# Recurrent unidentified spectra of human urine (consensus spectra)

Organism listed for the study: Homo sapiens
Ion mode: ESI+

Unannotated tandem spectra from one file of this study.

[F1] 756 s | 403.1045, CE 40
178.2282/4
209.0802/3
211.0053/9
229.0157/23
245.0692/3
247.0263/100
269.0010/4
287.0118/12
305.0219/6
363.0424/3

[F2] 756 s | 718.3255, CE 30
114.0665/100

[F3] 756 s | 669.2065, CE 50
56.9639/39
98.9745/37
110.9745/17
116.9851/30
126.9694/20
128.9851/31
144.9800/59
152.9851/50
162.9906/30
170.9957/30
209.0842/72
227.0947/79
245.1053/21
255.0897/20
269.1054/40
281.1054/17
297.1003/100
315.1109/24

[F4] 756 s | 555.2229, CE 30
156.0225/4
167.0273/7
237.0806/16
251.1071/3
255.0907/29
269.1171/5
275.2538/3
281.0704/24
299.0808/100
317.0923/8
345.0915/3
434.1400/5
449.2342/8
493.2233/7
537.2147/6

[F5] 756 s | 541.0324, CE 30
170.9960/14
176.9855/13
194.9961/39
213.0066/40
232.9966/14
237.0067/100
255.0173/34
265.0017/68
273.0067/30
274.9531/31
283.0122/21
291.0172/38
292.9643/30
292.9964/61
309.0279/22
311.0068/20
335.0074/12
353.0178/16

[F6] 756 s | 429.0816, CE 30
84.9594/18
170.9964/24
180.9809/19
186.9911/41
187.0023/100
189.0069/16
195.0076/34
198.9915/18
205.0127/35
214.9858/28
214.9973/48
217.0017/14
232.9963/39
233.0080/61
251.0075/12
253.1411/62
260.9915/40
279.0022/17

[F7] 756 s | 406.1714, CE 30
149.0960/9
177.0912/10
195.1017/77
213.1122/100
230.0807/12
230.1167/11
231.0539/4
250.0246/67
268.0355/3
388.0942/6

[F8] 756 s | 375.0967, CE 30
199.0645/17
217.0751/100
235.0856/28
243.0879/6
259.0854/11
287.0807/6

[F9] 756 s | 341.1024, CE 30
73.0468/11
89.0599/7
91.0575/10
97.9916/6
116.0023/23
134.0126/20
190.0038/6
210.0804/21
228.0907/19
231.0541/29
245.0238/6
251.1071/100
252.0912/15
253.0676/78
256.0944/5
269.1179/48
270.1019/10
287.1287/5

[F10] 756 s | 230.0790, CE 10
182.0273/1
189.0438/1
202.0107/1
207.0544/1
212.1647/1
230.0790/100

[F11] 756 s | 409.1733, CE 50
176.0703/16
186.0911/92
214.1224/28
215.1304/15
216.1381/3
232.1330/59
233.1408/100
234.1462/6

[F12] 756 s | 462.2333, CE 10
462.2332/100

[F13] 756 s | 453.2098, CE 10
453.2095/100

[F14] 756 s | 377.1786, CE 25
377.1427/1
377.1784/100

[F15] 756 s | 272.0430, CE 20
62.0602/5
156.9798/13
158.9953/44
174.9902/78
177.0058/27
185.0109/5
189.0058/6
202.9852/4
213.0058/10
220.9059/4
231.0165/37
231.0541/17
248.9005/8
249.0271/100
249.0649/6
250.0249/6
267.0376/19
272.0428/6

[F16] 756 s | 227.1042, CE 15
161.0650/1
183.0781/2
199.0161/1
205.0912/11
227.1043/100

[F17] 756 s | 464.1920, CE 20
90.0914/36
199.0755/100
375.1077/41

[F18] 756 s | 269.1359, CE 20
85.0281/1
136.0615/1
167.0153/1
185.0259/1
205.1223/1
208.0181/1
215.1066/1
226.0525/1
233.1171/1
247.0265/1
251.1272/1
251.2004/1
269.1360/100

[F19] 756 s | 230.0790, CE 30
140.0167/13
158.9881/6
159.9879/15
162.0374/8
167.0498/7
197.0063/7
202.0323/8
215.0169/100
230.0795/37

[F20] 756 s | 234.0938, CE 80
56.9650/100
70.9806/8
74.9755/3
88.9912/5
100.9912/9
119.0018/20
133.0174/3
137.0123/5
163.0279/7

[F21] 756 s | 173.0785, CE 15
149.9405/1
150.0142/1
173.0785/100

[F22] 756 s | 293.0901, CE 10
149.0230/1
205.0081/1
252.1103/2
265.0665/2
270.1213/3
275.0881/1
275.1273/1
293.0896/100

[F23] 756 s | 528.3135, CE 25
114.0664/100

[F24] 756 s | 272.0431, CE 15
156.9797/4
158.9953/13
174.9901/18
177.0056/6
231.0164/15
231.0540/9
248.9008/7
249.0269/100
250.0247/3
267.0375/12
272.0428/12

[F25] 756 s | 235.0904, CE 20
89.0600/11
138.0327/68
147.0380/42
160.0458/100
163.0280/5
179.1069/4
182.0589/71
189.0438/15
191.0641/8
204.0720/39
205.0161/7
207.0544/35
213.0773/25
217.1228/3
235.0908/33

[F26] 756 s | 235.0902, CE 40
56.9650/13
57.0700/18
116.9635/36
119.0018/22
125.0248/14
132.9585/10
134.9741/14
138.0326/100
147.0379/24
160.0456/10
160.9898/30
163.0280/27
176.9847/9
179.0003/54
179.1068/26
203.0004/10
205.0160/96
231.0316/14

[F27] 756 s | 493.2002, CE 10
182.1171/1
493.2001/100

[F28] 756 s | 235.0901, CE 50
56.9650/43
57.0701/18
72.9373/14
90.9479/19
100.9912/12
116.9635/100
119.0017/30
132.9584/44
134.9741/38
137.0122/7
138.0326/12
158.9741/16
160.9897/33
163.0280/10
176.9846/19
179.0003/57
203.0001/8
205.0159/54

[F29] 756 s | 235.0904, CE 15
89.0600/7
133.0861/2
138.0326/23
147.0380/7
160.0457/42
163.0278/2
182.0588/37
189.0437/20
191.0641/4
193.9300/1
204.0719/29
205.0158/1
207.0543/19
213.0772/27
217.1223/2
226.0848/3
235.0900/100

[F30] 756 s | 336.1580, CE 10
130.0653/1
153.9995/2
178.2253/1
251.1069/4
269.1180/6
277.0844/1
287.1288/1
295.0110/1
295.0603/1
295.0973/5
313.1078/14
318.0832/1
331.1189/2
336.1582/100

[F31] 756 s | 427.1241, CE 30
115.0391/5
137.0598/100
251.0914/8
251.1260/14
269.0693/5

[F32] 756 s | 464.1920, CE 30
90.0914/12
199.0754/100

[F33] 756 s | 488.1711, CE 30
251.1072/95
252.0913/6
269.1178/100
270.1020/4
287.1284/13
291.1024/5
312.1226/4
313.1078/4
444.1823/5

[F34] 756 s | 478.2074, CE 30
213.0909/100

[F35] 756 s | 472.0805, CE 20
230.1141/5
251.0579/7
252.0554/54
269.0685/7
270.0664/75
296.0455/100
313.1876/8

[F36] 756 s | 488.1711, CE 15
251.1072/5
269.1178/6
287.1280/2
295.0975/1
313.1073/5
314.0683/2
317.0921/1
400.1917/1
437.1881/1
444.1810/14
488.1712/100

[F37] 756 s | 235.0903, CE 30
57.0701/3
89.0598/4
119.0018/6
125.0248/6
138.0325/100
145.0174/6
147.0379/26
160.0456/27
160.9898/5
163.0279/20
179.0002/10
179.1068/9
182.0588/11
189.0437/16
205.0159/26
207.0542/16
231.0314/5

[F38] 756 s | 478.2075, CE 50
153.0699/5
181.0648/12
213.0910/100

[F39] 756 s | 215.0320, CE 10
72.0809/96
95.0852/4
121.0276/100
122.0309/6
137.0586/4
150.0061/6
151.0742/13
155.0688/4
197.0792/3

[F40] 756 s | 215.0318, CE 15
72.0809/31
95.0852/3
121.0276/100
122.0310/6
137.0586/3
150.0062/8
151.0741/5
169.0744/4
208.0266/3

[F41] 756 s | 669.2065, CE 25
227.0947/7
245.1053/7
269.1056/7
281.1054/6
297.1003/17
315.1112/6
323.1160/8
325.0953/28
343.1058/18
385.1165/84
386.1201/8
403.1270/100
404.1306/9
431.1216/5
441.1068/8
445.1376/6
459.1168/5
471.1171/16

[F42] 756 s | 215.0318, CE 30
72.0809/50
95.0852/4
121.0276/100
122.0309/7
137.0587/4
150.0063/7
151.0742/9
169.0746/8
194.0110/6
208.0265/6

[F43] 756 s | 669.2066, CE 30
152.9853/15
170.9958/10
209.0843/8
227.0948/23
245.1055/21
269.1055/22
281.1054/16
287.1158/7
297.1004/52
309.1003/8
315.1110/17
323.1163/12
325.0954/51
343.1059/34
385.1165/80
386.1199/8
403.1270/100
404.1308/10

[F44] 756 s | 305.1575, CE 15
305.1573/100

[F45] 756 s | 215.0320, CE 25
72.0809/51
95.0853/3
121.0277/100
122.0310/5
150.0062/6
151.0742/5
169.0744/4
208.0266/4

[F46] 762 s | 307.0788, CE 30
84.9583/5
97.0271/5
135.0793/5
172.9762/7
173.9713/8
181.0099/44
199.0205/100
220.9054/12
223.0636/8
237.9078/17
238.9157/6
241.0743/5
255.8808/9
261.0428/6
267.0903/5
283.0851/6
285.1011/7
288.0893/7

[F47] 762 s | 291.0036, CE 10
114.0656/8
194.9720/4
205.9881/4
247.0144/10
249.9776/100
267.9880/91
272.9934/5
285.9983/12
291.0041/3

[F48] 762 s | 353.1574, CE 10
72.9035/1
97.9708/1
100.8564/1
108.9899/1
153.9987/1
173.9121/1
177.0530/5
177.8904/1
183.1496/7
262.1960/1
288.0992/1
312.1126/1
316.7511/1
329.9631/1
330.9796/2
335.1711/2
341.7129/1
353.1574/100

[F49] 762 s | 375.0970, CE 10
68.9532/2
86.9698/2
120.8325/2
125.0803/1
174.0850/2
183.8430/3
199.1326/5
230.0320/1
247.2053/2
259.0858/5
271.0771/3
271.0956/3
315.0529/6
315.0760/18
315.1964/3
334.0524/3
357.8961/2
375.0971/100

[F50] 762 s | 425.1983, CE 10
224.1254/1
233.1084/1
249.1102/1
249.1463/1
425.1984/100

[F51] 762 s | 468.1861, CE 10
148.1941/3
178.2283/4
256.1291/2
269.3217/3
292.1031/5
292.1540/72
293.0464/6
298.2402/2
363.7281/2
389.8903/2
413.9767/3
422.0250/3
424.3880/2
468.1856/100

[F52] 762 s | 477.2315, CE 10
66.9235/1
119.0080/1
184.1198/1
219.0987/1
226.8409/1
289.9870/1
299.0783/1
415.4633/1
419.7701/1
457.9498/1
458.2390/1
477.2314/100

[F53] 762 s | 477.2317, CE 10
84.8889/5
105.9740/3
213.0914/11
245.2329/6
347.7529/6
417.2642/5
441.4970/6
477.2311/100

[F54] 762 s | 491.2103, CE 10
76.9192/1
97.0836/1
132.9071/1
151.8855/1
178.0321/3
178.9008/1
373.3664/1
383.4702/1
412.0802/1
448.5262/1
466.9396/1
491.2097/100

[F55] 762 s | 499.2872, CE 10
78.9660/2
106.1396/2
142.8306/2
144.0464/3
164.0098/2
176.0175/3
203.0746/3
214.2186/3
352.7311/3
353.9309/3
379.1407/3
396.8731/2
415.2528/3
439.2546/3
450.0119/2
453.2013/22
456.2808/18
499.2866/100

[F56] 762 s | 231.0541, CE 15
84.9596/4
158.9944/5
171.1165/8
174.9899/30
177.0050/10
178.2280/5
185.0103/7
185.0962/4
185.1326/5
192.9103/5
203.0061/20
207.9819/24
208.0053/10
208.0550/4
210.9209/6
213.0434/8
213.1274/5
231.0539/100

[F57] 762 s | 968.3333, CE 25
197.0942/5
277.0513/4
338.1041/100

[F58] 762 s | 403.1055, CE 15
65.0858/1
69.9108/2
89.0151/1
176.8072/2
209.1534/4
223.0439/2
227.1255/13
231.0545/3
247.0258/10
254.1482/3
301.7554/2
341.1030/3
361.9383/3
379.9477/4
380.9450/3
385.0939/37
385.1854/3
403.1044/100

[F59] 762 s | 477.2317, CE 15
65.0656/1
114.0663/1
138.0948/1
159.8892/1
178.2266/5
213.0915/2
233.1026/1
236.9000/1
246.0756/1
360.2925/1
418.3476/1
427.5070/1
436.1372/1
477.2312/100

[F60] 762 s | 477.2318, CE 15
57.9289/2
111.0633/2
141.0187/2
184.8535/3
255.0567/2
301.1055/3
370.0053/3
437.4479/2
477.2310/100
